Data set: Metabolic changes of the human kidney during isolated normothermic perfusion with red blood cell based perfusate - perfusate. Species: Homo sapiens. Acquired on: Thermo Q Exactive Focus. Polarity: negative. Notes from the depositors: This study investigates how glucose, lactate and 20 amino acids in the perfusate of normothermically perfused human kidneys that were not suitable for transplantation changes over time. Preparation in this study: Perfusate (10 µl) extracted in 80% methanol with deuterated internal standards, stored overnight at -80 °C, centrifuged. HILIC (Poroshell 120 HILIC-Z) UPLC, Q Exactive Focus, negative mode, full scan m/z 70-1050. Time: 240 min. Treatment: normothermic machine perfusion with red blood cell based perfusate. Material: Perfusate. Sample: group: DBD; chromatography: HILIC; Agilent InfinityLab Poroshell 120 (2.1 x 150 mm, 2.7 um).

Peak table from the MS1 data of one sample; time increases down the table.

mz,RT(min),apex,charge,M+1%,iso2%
405.104,9.52,3.0e4,-,-,-
192.030,9.52,3.0e4,-,-,-
126.003,9.53,3.1e4,-,-,-
180.131,9.53,3.0e4,-,-,-
304.078,9.55,8.6e4,-,-,-
332.084,9.56,2.2e5,-,-,-
208.985,9.56,1.8e5,-,-,-
180.030,9.56,6.3e4,-,-,-
344.072,9.56,3.4e4,-,-,-
225.015,9.56,7.1e4,-,-,-
148.970,9.56,3.2e4,-,-,-
119.069,9.57,4.4e4,-,-,-
119.000,9.58,4.0e4,-,-,-
187.097,9.61,2.6e5,1,11,-
91.003,9.63,4.9e4,-,-,-
135.030,9.63,4.0e4,-,-,-
115.059,9.64,1.0e5,-,-,-
210.044,9.67,3.8e4,-,-,-
196.059,9.69,9.8e4,-,-,-
140.986,9.72,9.1e4,-,-,-
171.077,9.73,3.3e4,-,-,-
135.030,9.74,7.2e4,-,-,-
222.968,9.74,3.2e4,-,-,-
199.033,9.74,3.2e4,-,-,-
196.072,9.74,2.9e4,-,-,-
119.070,9.75,4.0e4,-,-,-
346.992,9.77,2.0e5,1,12,-
158.989,9.77,4.1e4,-,-,-
173.056,9.77,8.9e4,-,-,-
141.062,9.81,3.1e4,-,-,-
213.013,9.82,5.3e4,-,-,-
119.000,9.83,4.2e4,-,-,-
140.986,9.84,6.8e4,-,-,-
101.981,9.85,5.7e4,-,-,-
116.035,9.86,7.3e4,-,-,-
143.991,9.86,4.7e4,-,-,-
428.103,9.87,1.4e5,1,20,-
232.979,9.88,7.5e4,-,-,-
140.971,9.88,3.2e4,-,-,-
173.957,9.88,3.9e4,-,-,-
141.061,9.89,3.4e4,-,-,-
135.030,9.90,1.4e5,-,-,-
287.081,9.90,7.3e4,-,-,-
119.069,9.90,4.3e4,-,-,-
209.004,9.91,3.0e4,-,-,-
154.947,9.93,5.3e4,-,-,-
119.070,9.93,4.1e4,-,-,-
135.030,9.93,1.8e5,-,-,-
223.020,9.93,1.5e5,-,-,-
450.085,9.93,5.7e4,1,17,-
144.975,9.93,4.3e4,-,-,-
181.009,9.94,8.8e4,-,-,-
224.096,9.94,6.6e4,-,-,-
392.042,9.94,3.4e4,-,-,-
217.003,9.95,1.4e5,-,-,-
157.970,9.95,4.1e4,-,-,-
189.997,9.95,3.3e4,-,-,-
204.970,9.96,3.3e4,-,-,-
141.061,9.97,3.2e4,-,-,-
105.019,9.98,2.4e5,-,-,-
96.986,9.99,4.5e4,-,-,-
102.056,10.00,3.4e4,-,-,-
159.077,10.02,6.3e4,-,-,-
332.047,10.02,3.8e4,-,-,-
91.031,10.04,1.4e5,-,-,-
236.971,10.04,1.3e5,-,-,-
235.973,10.04,2.5e5,-,-,-
187.072,10.06,1.5e5,-,-,-
119.000,10.06,4.5e4,-,-,-
140.972,10.06,2.9e4,-,-,-
135.030,10.07,2.2e5,-,-,-
123.989,10.08,6.7e4,-,-,-
96.986,10.08,4.6e4,-,-,-
105.019,10.09,2.5e5,-,-,-
368.081,10.09,1.7e5,-,-,-
217.030,10.10,3.3e4,-,-,-
180.078,10.11,3.0e4,-,-,-
201.025,10.12,9.8e4,-,-,-
240.080,10.12,3.4e4,-,-,-
122.032,10.12,3.2e4,-,-,-
91.031,10.15,1.2e5,-,-,-
215.033,10.17,9.5e4,-,-,-
242.051,10.17,1.5e5,1,9,-
119.070,10.18,4.4e4,-,-,-
105.019,10.20,2.1e5,-,-,-
140.986,10.20,5.1e4,-,-,-
196.072,10.20,3.0e4,-,-,-
187.097,10.21,1.1e5,-,-,-
122.032,10.21,3.2e4,-,-,-
208.934,10.24,3.9e4,-,-,-
122.033,10.24,3.2e4,-,-,-
235.953,10.26,1.1e5,-,-,-
90.047,10.27,2.1e5,-,-,-
171.066,10.27,1.7e5,-,-,-
158.046,10.28,1.4e5,-,-,-
196.903,10.28,3.2e4,-,-,-
91.031,10.29,1.1e5,-,-,-
137.035,10.31,8.5e4,-,-,-
154.965,10.32,2.2e5,-,-,-
91.031,10.32,1.2e5,-,-,-
157.061,10.33,5.2e4,-,-,-
136.033,10.34,3.2e4,-,-,-
370.060,10.34,8.3e4,-,-,-
404.104,10.34,6.1e4,-,-,-
308.060,10.34,5.4e4,-,-,-
298.114,10.36,4.7e4,-,-,-
119.069,10.37,4.5e4,-,-,-
91.031,10.38,1.0e5,-,-,-
187.965,10.38,5.6e4,-,-,-
201.113,10.38,5.2e4,-,-,-
122.033,10.38,5.0e4,-,-,-
105.019,10.39,2.4e5,-,-,-
144.030,10.39,7.2e4,-,-,-
130.051,10.39,5.6e4,-,-,-
172.050,10.39,4.1e4,-,-,-
100.933,10.39,3.4e4,-,-,-
170.043,10.41,2.2e5,-,-,-
116.921,10.41,5.5e4,-,-,-
190.976,10.41,3.9e4,-,-,-
118.999,10.41,4.4e4,-,-,-
172.061,10.41,3.8e4,-,-,-
200.054,10.42,1.8e5,-,-,-
147.066,10.42,1.1e5,-,-,-
171.046,10.42,6.2e4,-,-,-
202.033,10.42,6.0e4,-,-,-
142.979,10.42,5.3e4,-,-,-
244.055,10.42,4.8e4,-,-,-
364.019,10.42,4.2e4,-,-,-
204.032,10.42,4.0e4,-,-,-
177.077,10.42,3.8e4,-,-,-
248.989,10.42,3.6e4,-,-,-
460.167,10.42,2.9e4,-,-,-
158.046,10.42,1.8e5,-,-,-
149.045,10.42,7.7e4,-,-,-
181.014,10.42,3.5e4,-,-,-
376.129,10.42,3.4e4,-,-,-
157.050,10.43,1.7e5,-,-,-
184.028,10.43,8.0e4,-,-,-
176.009,10.43,3.8e4,-,-,-
126.019,10.44,3.0e4,-,-,-
130.061,10.44,3.0e4,-,-,-
304.052,10.44,2.9e5,1,10,-
145.098,10.44,1.4e5,-,-,-
375.126,10.44,1.1e5,-,-,-
286.042,10.44,6.0e4,-,-,-
201.040,10.44,3.0e4,-,-,-
186.077,10.45,1.2e5,-,-,-
132.923,10.45,8.3e4,-,-,-
378.136,10.45,7.6e4,-,-,-
122.033,10.45,5.9e4,-,-,-
132.030,10.45,4.1e4,-,-,-
249.986,10.45,3.1e4,-,-,-
222.036,10.45,2.9e4,-,-,-
187.038,10.45,5.8e4,-,-,-
160.081,10.46,5.3e4,-,-,-
377.134,10.46,5.1e4,-,-,-
119.069,10.46,4.3e4,-,-,-
427.118,10.46,3.3e4,-,-,-
158.043,10.47,7.2e4,-,-,-
308.098,10.47,3.2e4,-,-,-
160.061,10.47,8.0e4,-,-,-
196.045,10.47,7.7e4,-,-,-
197.049,10.47,3.3e4,-,-,-
214.039,10.48,1.2e5,-,-,-
173.986,10.48,3.4e4,-,-,-
217.976,10.49,7.3e4,-,-,-
155.976,10.49,4.1e4,-,-,-
195.042,10.49,6.3e4,-,-,-
72.009,10.49,5.3e4,-,-,-
199.055,10.50,5.9e4,-,-,-
122.033,10.50,4.8e4,-,-,-
231.087,10.50,3.3e4,-,-,-
292.016,10.51,1.4e5,1,11,23
405.136,10.51,1.1e5,-,-,-
360.141,10.51,2.9e4,-,-,-
217.108,10.52,3.7e4,-,-,-
173.093,10.53,4.8e4,-,-,-
119.000,10.53,4.5e4,-,-,-
271.102,10.55,1.5e5,-,-,-
215.039,10.55,1.4e5,-,-,-
283.113,10.58,1.0e5,-,-,-
122.033,10.58,4.4e4,-,-,-
418.150,10.58,3.4e4,-,-,-
212.065,10.60,9.9e4,-,-,-
417.148,10.61,1.8e5,-,-,-
152.044,10.61,1.2e5,-,-,-
143.915,10.61,3.8e4,-,-,-
439.130,10.61,3.7e4,-,-,-
289.995,10.63,5.0e4,-,-,-
182.068,10.63,4.1e4,-,-,-
119.070,10.64,3.9e4,-,-,-
143.035,10.65,7.7e4,-,-,-
152.986,10.66,4.3e4,-,-,-
122.033,10.67,5.1e4,-,-,-
555.154,10.68,6.9e4,-,-,-
144.030,10.69,4.4e4,-,-,-
257.086,10.70,3.4e4,-,-,-
96.986,10.70,4.6e4,-,-,-
353.148,10.71,3.7e4,-,-,-
153.032,10.71,2.9e4,-,-,-
189.013,10.72,7.3e4,-,-,-
151.026,10.73,2.8e5,-,-,-
203.056,10.73,1.2e5,-,-,-
98.972,10.73,7.1e4,-,-,-
171.030,10.73,2.9e4,-,-,-
237.949,10.74,3.5e4,-,-,-
230.039,10.75,1.6e5,-,-,-
331.063,10.75,9.7e4,-,-,-
272.086,10.75,7.9e4,-,-,-
313.112,10.75,6.2e4,-,-,-
231.059,10.75,5.0e4,-,-,-
413.170,10.75,4.1e4,-,-,-
216.023,10.76,8.9e4,-,-,-
159.030,10.76,6.5e4,-,-,-
299.097,10.76,4.7e4,-,-,-
200.023,10.76,4.7e4,-,-,-
258.070,10.76,3.7e4,-,-,-
233.066,10.76,3.3e4,-,-,-
272.026,10.76,3.1e4,-,-,-
273.089,10.76,3.1e4,-,-,-
74.025,10.78,2.5e5,-,-,-
175.016,10.78,8.8e4,-,-,-
278.000,10.78,6.7e4,1,27,31
319.026,10.78,6.7e4,-,-,-
317.047,10.78,4.7e4,-,-,-
187.061,10.78,4.6e4,-,-,-
158.993,10.78,3.2e4,-,-,-
125.035,10.78,3.1e4,-,-,-
185.082,10.78,3.0e4,-,-,-
149.027,10.78,1.4e5,-,-,-
290.037,10.78,9.6e4,-,-,-
227.065,10.78,8.1e4,-,-,-
189.077,10.78,8.0e4,-,-,-
173.045,10.78,7.7e4,-,-,-
416.144,10.78,6.4e4,-,-,-
187.025,10.78,4.9e4,-,-,-
250.104,10.78,4.6e4,-,-,-
277.115,10.78,4.1e4,-,-,-
432.147,10.79,1.6e5,1,25,14
208.057,10.79,1.1e5,1,19,-
152.033,10.79,8.7e4,-,-,-
167.043,10.79,8.3e4,-,-,-
114.019,10.79,7.8e4,-,-,-
291.131,10.79,5.6e4,-,-,-
103.031,10.79,4.8e4,-,-,-
201.077,10.79,4.1e4,-,-,-
148.024,10.80,2.7e5,-,-,-
150.031,10.80,5.3e4,-,-,-
229.071,10.80,3.2e4,-,-,-
281.027,10.80,3.1e4,-,-,-
113.035,10.80,1.5e5,-,-,-
150.078,10.80,7.0e4,-,-,-
203.092,10.80,4.2e4,-,-,-
219.087,10.80,4.2e4,-,-,-
234.044,10.80,3.5e4,-,-,-
149.075,10.81,1.9e5,-,-,-
241.059,10.81,4.8e4,-,-,-
233.103,10.81,4.0e4,-,-,-
203.960,10.81,7.8e4,-,-,-
159.970,10.81,5.7e4,-,-,-
102.028,10.81,5.6e4,-,-,-
203.067,10.81,4.9e4,-,-,-
153.037,10.81,3.1e4,-,-,-
200.033,10.81,3.0e4,-,-,-
115.921,10.82,2.9e5,-,-,-
101.024,10.82,2.0e5,-,-,-
158.046,10.82,1.3e5,-,-,-
132.049,10.82,1.0e5,-,-,-
132.923,10.82,6.9e4,-,-,-
172.968,10.82,6.7e4,-,-,-
202.012,10.82,6.4e4,-,-,-
202.072,10.82,5.1e4,-,-,-
132.027,10.82,4.4e4,-,-,-
116.921,10.82,4.0e4,-,-,-
161.913,10.82,3.9e4,-,-,-
328.016,10.82,3.8e4,-,-,-
229.083,10.82,3.5e4,-,-,-
289.104,10.82,3.0e4,-,-,-
132.030,10.83,1.2e5,-,-,-
267.011,10.83,8.6e4,-,-,-
191.056,10.83,8.4e4,-,-,-
244.987,10.83,8.3e4,-,-,-
161.009,10.83,7.6e4,-,-,-
146.059,10.83,7.0e4,-,-,-
200.997,10.83,6.8e4,-,-,-
218.067,10.83,6.6e4,-,-,-
292.115,10.83,6.3e4,-,-,-
284.919,10.83,5.2e4,-,-,-
263.113,10.83,5.0e4,-,-,-
192.911,10.83,5.0e4,-,-,-
219.051,10.83,3.3e4,-,-,-
245.078,10.83,3.2e4,-,-,-
205.035,10.83,2.5e5,-,-,-
165.040,10.83,2.3e5,-,-,-
238.942,10.83,1.5e5,-,-,-
182.997,10.83,1.2e5,-,-,-
160.025,10.83,1.1e5,-,-,-
138.970,10.83,1.1e5,-,-,-
189.040,10.83,8.5e4,-,-,-
176.019,10.83,5.6e4,-,-,-
157.986,10.83,4.2e4,-,-,-
217.071,10.83,4.1e4,-,-,-
128.055,10.83,3.8e4,-,-,-
195.915,10.83,3.8e4,-,-,-
222.947,10.83,3.4e4,-,-,-
216.994,10.83,3.1e4,-,-,-
182.988,10.83,3.1e4,-,-,-
391.121,10.84,2.1e5,-,-,-
315.041,10.84,1.7e5,-,-,-
551.091,10.84,1.4e5,-,-,-
232.046,10.84,1.3e5,-,-,-
175.024,10.84,1.3e5,-,-,-
392.124,10.84,8.9e4,1,42,-
168.980,10.84,7.0e4,-,-,-
418.131,10.84,6.6e4,-,-,-
460.081,10.84,6.4e4,-,-,-
470.132,10.84,5.9e4,1,44,-
299.024,10.84,4.7e4,-,-,-
202.945,10.84,3.8e4,-,-,-
389.038,10.84,3.5e4,-,-,-
187.041,10.84,3.4e4,-,-,-
311.168,10.84,3.1e4,-,-,-
195.992,10.84,3.0e4,-,-,-
174.040,10.84,2.1e5,-,-,-
190.035,10.84,4.3e4,-,-,-
550.094,10.84,4.0e4,-,-,-
204.051,10.84,3.5e4,-,-,-
190.017,10.84,3.1e4,-,-,-
249.098,10.84,3.1e4,-,-,-
243.062,10.84,3.1e4,-,-,-
125.900,10.84,2.9e4,-,-,-
186.038,10.85,1.2e5,-,-,-
257.016,10.85,4.7e4,-,-,-
245.971,10.85,4.0e4,-,-,-
343.995,10.85,3.7e4,-,-,-
289.077,10.85,3.2e4,-,-,-
76.031,10.85,3.2e4,-,-,-
461.077,10.86,2.9e5,1,17,-
207.014,10.86,1.0e5,-,-,-
272.893,10.86,5.7e4,-,-,-
140.986,10.86,5.3e4,-,-,-
552.093,10.86,4.3e4,-,-,-
261.072,10.86,3.6e4,-,-,-
145.077,10.86,4.3e4,-,-,-
130.022,10.87,1.9e5,-,-,-
158.009,10.87,5.6e4,-,-,-
173.072,10.87,5.2e4,-,-,-
164.038,10.87,3.1e4,-,-,-
481.083,10.87,3.0e4,-,-,-
112.937,10.87,2.2e5,-,-,-
191.019,10.87,1.4e5,-,-,-
497.128,10.87,5.4e4,-,-,-
150.059,10.89,1.3e5,-,-,-
453.101,10.89,1.2e5,1,16,-
561.148,10.89,9.3e4,-,-,-
223.046,10.89,4.9e4,-,-,-
221.122,10.89,3.3e4,-,-,-
458.031,10.90,7.7e4,-,-,-
401.129,10.90,4.3e4,-,-,-
146.082,10.90,8.8e4,-,-,-
385.095,10.90,7.5e4,-,-,-
533.009,10.90,6.0e4,-,-,-
75.008,10.90,3.7e4,-,-,-
96.960,10.91,1.6e5,-,-,-
531.011,10.92,6.3e4,-,-,-
189.004,10.92,3.5e4,-,-,-
357.281,10.92,3.0e4,-,-,-
715.212,10.92,2.2e5,1,32,11
722.202,10.92,1.3e5,-,-,-
175.013,10.93,1.1e5,-,-,-
125.900,10.93,3.0e4,-,-,-
75.008,10.95,3.0e4,-,-,-
369.982,10.96,1.8e5,-,-,-
706.110,10.96,1.7e5,-,-,-
635.086,10.96,1.4e5,-,-,-
697.007,10.96,1.0e5,-,-,-
471.048,10.96,9.4e4,-,-,-
317.039,10.96,6.3e4,-,-,-
360.110,10.96,5.8e4,-,-,-
452.045,10.96,3.0e4,-,-,-
316.540,10.96,4.1e4,-,-,-
175.994,10.96,3.2e4,-,-,-
439.107,10.99,1.3e5,1,21,-
368.984,10.99,1.1e5,-,-,-
696.009,10.99,9.8e4,-,-,-
634.088,10.99,9.8e4,-,-,-
707.110,10.99,8.4e4,1,30,-
636.085,10.99,6.6e4,-,-,-
698.006,10.99,5.8e4,-,-,-
357.995,10.99,5.0e4,-,-,-
644.188,10.99,1.6e5,-,-,-
174.994,10.99,8.5e4,-,-,-
174.497,10.99,6.9e4,-,-,-
155.081,10.99,3.0e4,-,-,-
405.102,11.00,1.1e5,-,-,-
433.132,11.00,3.7e4,-,-,-
316.034,11.00,3.5e4,-,-,-
125.900,11.00,3.4e4,-,-,-
317.539,11.00,3.2e4,-,-,-
705.112,11.00,1.1e5,-,-,-
